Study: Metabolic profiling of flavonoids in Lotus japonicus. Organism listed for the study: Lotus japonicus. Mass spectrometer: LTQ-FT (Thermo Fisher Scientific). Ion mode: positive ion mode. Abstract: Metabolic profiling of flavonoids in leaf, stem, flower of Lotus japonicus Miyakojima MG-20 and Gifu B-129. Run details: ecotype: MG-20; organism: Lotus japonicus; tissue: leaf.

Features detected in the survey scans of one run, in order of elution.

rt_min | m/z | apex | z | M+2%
36.82 | 300.5773 | 9.1e3 | - | -
36.83 | 289.5767 | 2.0e4 | - | -
36.83 | 1159.3403 | 1.5e4 | - | -
36.83 | 579.2229 | 8.9e3 | 1 | -
36.83 | 1449.4534 | 8.7e3 | - | -
36.85 | 249.2059 | 2.2e4 | 1 | -
36.85 | 1157.2864 | 8.9e3 | 1 | -
36.85 | 217.0588 | 7.7e3 | - | -
36.87 | 1325.3733 | 1.4e4 | - | -
36.87 | 1223.2441 | 1.1e4 | - | -
36.87 | 725.1978 | 6.4e3 | - | -
36.88 | 589.6596 | 1.9e4 | 1 | -
36.88 | 821.3376 | 1.5e4 | - | -
36.88 | 1073.1891 | 8.0e3 | - | -
36.90 | 1465.3885 | 2.3e4 | 2 | -
36.90 | 1195.2908 | 8.9e3 | - | -
36.91 | 1219.2472 | 2.4e4 | 1 | 59
36.91 | 672.1331 | 1.0e4 | - | -
36.91 | 889.1764 | 1.0e4 | - | -
36.91 | 1224.2466 | 6.2e3 | - | -
36.93 | 569.0852 | 1.6e4 | - | -
36.93 | 821.2611 | 1.3e4 | - | -
36.93 | 821.1845 | 1.1e4 | - | -
36.93 | 1065.1957 | 8.4e3 | - | -
36.93 | 676.1283 | 7.2e3 | - | -
36.94 | 715.1434 | 1.9e4 | 1 | -
36.94 | 723.1374 | 1.5e4 | 1 | 64
36.94 | 598.1446 | 1.1e4 | 2 | -
36.94 | 577.0795 | 1.1e4 | 1 | 60
36.94 | 674.1305 | 8.6e3 | - | -
36.96 | 1241.2862 | 7.1e3 | - | -
36.96 | 674.1167 | 6.4e3 | - | -
36.98 | 753.5222 | 1.7e4 | - | -
36.98 | 811.5613 | 9.6e3 | - | -
36.98 | 703.2874 | 8.0e3 | - | -
36.99 | 971.2422 | 1.8e4 | 1 | -
36.99 | 625.1550 | 1.7e4 | 1 | -
36.99 | 753.5936 | 1.2e4 | - | -
36.99 | 787.2078 | 7.8e3 | - | -
36.99 | 300.5760 | 6.6e3 | - | -
